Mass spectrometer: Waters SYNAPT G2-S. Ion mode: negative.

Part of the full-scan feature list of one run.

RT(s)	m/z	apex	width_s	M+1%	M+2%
173	164.072	1.4e3	32	-	-
173	497.198	1.2e3	40	-	-
173	109.030	1.2e3	12	-	-
173	409.112	1.1e3	40	-	-
173	369.115	5.2e2	33	-	-
176	283.117	1.2e3	33	-	-
180	439.069	1.3e3	20	-	-
180	315.179	6.3e2	32	-	-
180	461.200	5.4e2	20	-	-
180	263.090	5.0e2	28	-	-
180	273.171	4.1e2	45	-	-
180	509.166	3.7e2	32	-	-
185	295.122	1.1e3	35	-	-
185	297.134	8.9e2	17	-	-
185	445.170	6.9e2	53	-	-
188	229.144	1.4e3	20	-	-
188	329.123	1.4e3	17	-	-
188	319.139	1.4e3	40	-	-
188	171.103	9.2e2	28	-	-
188	415.123	3.7e2	17	-	-
193	493.167	1.2e3	13	-	-
193	299.161	1.2e3	25	-	-
193	180.973	4.1e2	33	-	-
196	423.076	1.4e3	17	-	-
196	507.147	1.3e3	33	-	-
196	381.116	1.1e3	52	-	-
196	297.043	1.0e3	33	-	-
196	393.118	9.9e2	32	-	-
196	333.139	6.1e2	33	-	-
196	419.094	5.8e2	53	-	-
201	389.145	1.2e3	12	-	-
201	429.138	1.2e3	40	-	-
201	313.038	6.5e2	53	-	-
201	245.003	5.8e2	20	-	-
201	445.182	5.5e2	33	-	-
201	233.082	2.8e2	33	-	-
201	501.105	2.3e2	25	-	-
205	499.144	1.0e3	37	-	-
205	385.221	9.5e2	23	-	-
205	543.243	6.5e2	37	-	-
205	301.166	3.7e2	40	-	-
208	475.158	8.2e2	37	-	-
208	313.164	7.5e2	41	-	-
208	451.123	7.2e2	85	-	-
208	413.182	7.2e2	37	-	-
208	333.065	5.1e2	25	-	-
208	164.928	2.6e2	33	-	-
213	443.152	1.3e3	28	-	-
213	423.128	8.5e2	40	-	-
213	539.029	8.3e2	23	-	-
213	275.051	8.1e2	17	-	-
213	405.118	6.1e2	28	-	-
213	470.172	6.1e2	20	-	-
213	339.142	5.7e2	20	-	-
213	408.051	3.9e2	37	-	-
213	567.131	3.1e2	20	-	-
216	413.108	7.6e2	28	-	-
216	204.026	6.0e2	43	-	-
216	297.171	5.4e2	28	-	-
221	141.092	1.3e3	37	-	-
221	525.014	1.2e3	73	31	-
221	287.186	1.1e3	28	-	-
221	253.009	5.9e2	40	-	-
221	267.026	5.8e2	61	-	-
221	399.128	5.3e2	32	-	-
221	449.106	4.7e2	20	-	-
221	436.083	2.6e2	33	-	-
225	319.049	7.4e2	16	-	-
225	422.068	6.5e2	72	-	-
225	235.099	4.2e2	49	-	-
229	549.123	8.5e2	20	-	-
229	483.100	6.9e2	45	-	-
233	289.165	1.3e3	32	-	-
233	185.118	1.1e3	40	-	-
233	375.164	1.0e3	40	-	-
233	247.098	9.9e2	12	-	-
233	149.061	9.8e2	25	-	-
233	253.108	7.9e2	20	-	-
233	510.998	6.7e2	56	-	-
233	211.034	6.5e2	28	-	-
233	295.119	5.0e2	28	-	-
233	515.209	4.6e2	72	-	-
233	411.164	1.9e2	28	-	-
236	453.175	8.8e2	20	-	-
236	311.149	7.6e2	15	-	-
236	495.107	5.1e2	48	-	-
236	533.123	3.2e2	48	-	-
236	310.931	3.0e2	63	-	-
236	295.115	2.8e2	60	-	-
236	254.917	2.6e2	28	-	-
236	511.178	2.0e2	36	-	-
241	387.237	1.1e3	25	-	-
241	526.115	1.1e3	20	-	-
241	405.176	9.6e2	36	-	-
241	252.010	9.1e2	68	-	-
241	457.205	5.4e2	16	-	-
241	304.914	2.2e2	72	-	-
245	313.126	1.2e3	25	-	-
245	333.009	1.0e3	28	-	-
245	269.138	8.4e2	16	-	-
245	481.131	7.8e2	21	-	-
245	457.135	4.5e2	28	-	-
245	186.930	3.4e2	48	-	-
245	240.905	3.1e2	48	-	-
245	375.879	2.1e2	36	-	-
249	249.074	7.4e2	40	-	-
249	431.192	7.3e2	32	-	-
249	146.961	7.3e2	230	-	-
249	316.947	6.2e2	52	-	-
249	281.140	4.3e2	20	-	-
249	243.032	4.2e2	41	-	-
249	164.927	2.7e2	28	-	-
253	534.169	1.2e3	23	-	-
253	197.082	1.1e3	28	-	-
253	353.085	6.0e2	25	-	-
253	439.158	5.9e2	41	-	-
253	419.193	4.1e2	25	-	-
253	287.024	3.5e2	25	-	-
253	254.926	3.3e2	43	-	-
253	149.907	2.8e2	48	-	-
253	161.925	1.5e2	20	-	-
258	383.133	9.6e2	15	-	-
258	285.170	8.3e2	20	-	-
258	539.247	8.0e2	40	40	-
258	459.068	6.2e2	20	-	-
258	259.020	5.3e2	23	-	-
258	408.050	4.5e2	48	-	-
261	471.181	9.5e2	28	36	-
261	259.017	6.7e2	28	-	-
261	206.972	2.1e2	36	-	-
265	497.198	1.0e3	28	-	-
265	533.130	6.1e2	73	-	-
265	407.133	4.2e2	40	-	-
265	167.918	2.7e2	108	-	-
269	225.113	8.7e2	25	-	-
269	211.134	5.3e2	32	-	-
269	252.021	3.1e2	36	-	-
269	176.028	2.5e2	35	-	-
273	219.064	1.4e3	28	-	-
273	498.196	8.5e2	32	-	-
273	260.018	7.8e2	23	-	-
273	277.164	7.1e2	25	-	-
273	368.081	4.7e2	20	-	-
273	283.154	2.7e2	52	-	-
278	446.081	1.3e3	16	-	-
278	497.124	1.2e3	20	-	-
278	227.128	1.2e3	25	-	-
278	419.108	6.9e2	20	-	-
278	505.100	5.9e2	28	-	-
278	685.090	4.0e2	36	-	-
281	433.208	1.4e3	33	-	-
281	305.100	5.4e2	28	-	-
281	289.165	5.1e2	53	-	-
286	273.170	1.3e3	28	-	-
286	282.991	5.2e2	36	-	-
289	199.097	1.4e3	20	-	-
289	221.079	1.2e3	16	-	-
289	469.172	4.5e2	56	-	-
289	157.013	4.0e2	28	-	-
289	304.974	3.1e2	23	-	-
293	617.104	1.2e3	23	-	-
293	565.088	9.0e2	23	-	-
293	131.035	4.2e2	23	-	-
298	183.103	1.2e3	23	-	-
298	440.074	7.6e2	20	-	-
298	197.081	7.3e2	25	-	-
298	371.134	7.3e2	15	-	-
298	297.171	2.5e2	32	-	-
301	519.171	1.1e3	12	-	-
301	151.923	8.0e2	174	-	-
301	304.913	2.5e2	61	-	-
301	499.177	2.1e2	36	-	-
306	493.168	1.3e3	23	-	-
306	603.201	1.2e3	28	-	-
306	419.107	9.1e2	20	-	-
306	153.092	7.5e2	20	-	-
306	541.153	5.2e2	16	-	-
306	521.157	3.7e2	28	-	-
309	455.154	1.1e3	20	-	-
309	458.209	3.7e2	16	-	-
309	452.921	3.6e2	68	-	-
314	239.093	1.1e3	12	-	-
314	207.931	5.4e2	56	-	-
314	397.859	4.5e2	48	-	-
314	477.138	3.8e2	33	-	-
314	365.885	3.3e2	53	-	-
314	186.929	3.1e2	73	-	-
314	206.973	2.8e2	32	-	-
314	514.893	2.7e2	28	-	-
314	254.917	2.6e2	16	-	-
314	269.044	2.5e2	20	-	-
317	635.059	1.3e3	23	-	-
317	248.960	1.3e3	137	-	-
317	383.208	7.7e2	28	-	-
317	451.070	5.2e2	15	-	-
317	577.026	3.7e2	23	-	-
317	143.936	2.1e2	68	-	-
321	409.147	1.3e3	20	-	-
321	273.044	6.3e2	15	-	-
321	375.877	4.5e2	25	-	-
321	408.195	4.1e2	44	-	-
321	149.908	3.1e2	68	-	-
321	254.926	2.9e2	28	-	-
321	454.178	2.7e2	20	-	-
321	446.907	1.9e2	20	-	-
321	161.926	1.6e2	48	-	-
326	195.913	9.5e2	141	-	-
326	439.106	6.8e2	25	-	-
326	243.880	5.7e2	76	-	-
326	373.186	5.1e2	60	-	-
326	384.935	4.6e2	68	-	-
326	310.930	4.2e2	68	-	-
326	271.874	3.1e2	33	-	-
326	317.878	3.1e2	44	-	-
326	283.050	2.5e2	28	-	-
326	475.837	2.4e2	43	-	-
326	164.927	2.3e2	60	-	-
329	130.966	1.4e3	78	-	-
329	427.157	1.2e3	20	-	-
329	180.973	8.0e2	101	-	-
329	316.947	7.6e2	64	-	-
329	289.885	7.5e2	81	-	-
329	519.146	7.2e2	12	-	-
329	242.943	7.1e2	144	-	-
329	563.179	4.7e2	13	-	-
329	333.133	3.5e2	28	-	-
329	329.873	2.8e2	25	-	-
334	687.060	1.3e3	13	-	-
334	341.103	7.6e2	33	-	-
334	621.067	5.1e2	28	-	-
334	378.918	4.3e2	76	-	-
334	339.866	3.6e2	56	-	-
334	370.229	3.2e2	20	-	-
337	517.134	9.4e2	16	-	-
337	219.065	9.3e2	16	-	-
337	371.901	2.5e2	63	-	-
342	441.077	1.4e3	15	-	-
342	585.121	1.3e3	25	-	-
342	163.077	7.5e2	16	-	-
342	435.127	6.6e2	16	-	-
342	289.066	6.4e2	40	-	-
342	423.127	5.8e2	15	-	-
342	438.094	4.6e2	20	-	-
342	471.183	4.4e2	32	-	-
342	451.122	3.7e2	20	-	-
346	181.086	5.3e2	23	-	-
346	227.129	3.6e2	41	-	-
349	385.110	1.2e3	41	-	-
349	453.137	1.1e3	49	-	-
349	489.199	6.9e2	25	-	-
349	458.212	4.7e2	44	-	-
354	371.243	1.4e3	17	-	-
354	429.139	6.1e2	36	-	-
354	349.202	3.5e2	20	-	-
357	419.188	1.3e3	17	-	-
357	403.159	1.2e3	33	-	-
357	429.173	1.1e3	21	-	-
357	253.107	4.6e2	45	-	-
357	541.008	4.4e2	20	-	-
357	187.098	3.8e2	17	-	-
362	415.232	1.4e3	40	-	-
362	405.210	1.3e3	28	-	-
362	329.104	1.3e3	17	-	-
362	563.243	1.2e3	29	-	-
362	400.164	8.2e2	37	-	-
362	445.172	7.2e2	37	-	-
362	260.014	7.0e2	37	-	-
366	423.165	1.1e3	62	-	-
366	361.149	9.1e2	45	-	-
366	297.132	8.6e2	57	-	-
366	444.194	8.3e2	24	-	-
366	526.232	7.8e2	33	-	-
366	251.514	5.6e2	122	-	-
370	267.017	1.1e3	15	-	-
370	267.123	1.0e3	20	-	-
370	277.144	4.9e2	20	-	-
374	459.221	1.1e3	32	-	-
377	447.187	4.3e2	37	-	-
382	133.014	1.1e3	25	-	-
382	410.189	4.8e2	37	-	-
386	381.156	1.2e3	32	-	-
386	157.014	1.1e3	34	-	-
386	457.170	1.1e3	40	-	-
386	387.127	1.0e3	34	-	-
386	469.170	1.0e3	45	-	-
386	533.291	9.2e2	74	-	-
386	501.227	7.8e2	49	-	-
386	473.200	7.2e2	62	-	-
391	483.055	1.4e3	25	-	-
391	427.159	1.3e3	29	-	-
391	525.196	9.8e2	54	-	-
391	501.267	7.3e2	70	-	-
391	427.100	7.2e2	17	-	-
391	103.004	4.5e2	17	-	-
394	294.134	1.1e3	20	-	-
394	220.097	9.3e2	22	-	-
394	351.180	7.6e2	37	-	-
394	465.212	7.6e2	17	-	-
394	481.167	6.7e2	24	-	-
399	300.126	1.2e3	20	-	-
399	371.243	1.2e3	34	-	-
399	315.180	8.1e2	29	-	-
399	295.153	5.9e2	41	-	-
399	337.163	4.2e2	29	-	-
403	460.225	1.3e3	46	-	-
406	405.212	1.3e3	20	-	-
406	327.216	1.3e3	20	-	-
406	375.201	8.3e2	37	-	-
406	497.237	6.0e2	49	-	-
411	483.184	1.4e3	34	-	-
411	169.123	1.3e3	53	-	-
411	483.257	1.3e3	61	-	-
411	553.264	8.9e2	36	-	-
411	429.247	8.6e2	37	-	-
411	451.194	8.4e2	62	-	-
411	485.272	7.6e2	20	-	-
411	269.174	7.2e2	49	-	-
411	669.384	6.7e2	20	-	-
415	183.138	8.2e2	37	-	-
415	487.195	5.3e2	40	-	-
419	425.218	8.2e2	32	-	-
419	399.201	8.1e2	29	-	-
419	304.158	7.3e2	25	-	-
419	323.185	7.3e2	25	-	-
419	325.201	5.5e2	77	-	-
419	439.232	5.2e2	40	-	-
423	511.287	1.3e3	37	-	-
423	341.196	1.2e3	45	-	-
423	517.136	1.0e3	20	-	-
423	427.233	1.0e3	24	-	-
423	458.275	8.0e2	53	-	-
423	241.145	6.2e2	32	-	-
423	487.290	3.6e2	49	-	-
428	453.248	1.1e3	32	-	-
428	477.211	1.0e3	29	-	-
428	523.214	9.7e2	54	-	-
428	432.231	6.6e2	29	-	-
428	367.178	5.8e2	15	-	-
428	285.170	5.7e2	36	-	-
428	353.197	3.7e2	61	-	-
431	323.150	1.2e3	42	-	-
431	467.225	1.1e3	74	-	-
431	491.248	9.4e2	29	-	-
431	297.171	8.2e2	15	-	-
431	455.264	7.5e2	24	-	-
431	577.263	6.7e2	29	-	-
435	461.182	1.4e3	77	-	-
435	443.263	1.1e3	24	-	-
435	245.067	1.1e3	25	-	-
435	427.158	1.0e3	25	-	-
435	433.243	9.2e2	37	-	-
435	417.249	6.2e2	60	-	-
435	403.233	5.5e2	61	-	-
435	151.923	5.0e2	72	-	-
435	289.885	4.7e2	48	-	-
435	355.249	4.5e2	24	-	-
435	307.154	3.7e2	25	-	-
435	242.943	3.5e2	76	-	-
435	501.304	2.9e2	17	-	-
440	315.181	1.1e3	13	-	-
440	237.150	1.1e3	12	-	-
440	347.207	9.6e2	32	-	-
440	499.252	7.2e2	66	-	-
440	250.004	6.7e2	17	-	-
440	457.279	5.8e2	37	-	-
443	469.242	9.3e2	89	-	-
443	471.111	6.6e2	44	-	-
443	327.217	5.9e2	21	-	-
443	479.264	5.3e2	44	-	-
448	549.193	1.4e3	12	-	-
448	463.290	1.3e3	25	-	-
448	473.237	1.0e3	109	-	-
448	459.259	1.0e3	21	-	-
448	395.169	6.8e2	25	-	-
448	239.085	3.9e2	50	-	-
451	371.206	1.2e3	25	-	-
451	279.160	1.1e3	40	-	-
451	101.941	1.1e3	243	-	-
451	535.124	1.0e3	17	-	-
451	479.168	8.3e2	20	-	-
451	360.213	7.2e2	17	-	-
451	209.154	6.6e2	20	-	-
451	418.250	2.0e2	28	-	-
456	381.191	8.8e2	24	-	-
456	385.186	7.8e2	17	-	-
456	531.275	2.5e2	23	-	-
456	511.256	2.3e2	33	-	-
456	165.980	2.0e2	45	-	-
460	221.155	1.3e3	17	-	-
460	473.274	1.1e3	25	-	-
460	465.174	8.9e2	25	-	-
460	361.165	8.2e2	28	-	-
460	313.201	8.1e2	45	-	-
460	469.279	5.5e2	40	-	-
460	410.189	5.3e2	32	-	-
460	459.296	4.5e2	36	-	-
460	100.926	4.0e2	33	-	-
460	235.170	4.0e2	36	-	-
463	441.174	1.0e3	28	-	-
463	279.614	9.3e2	33	-	-
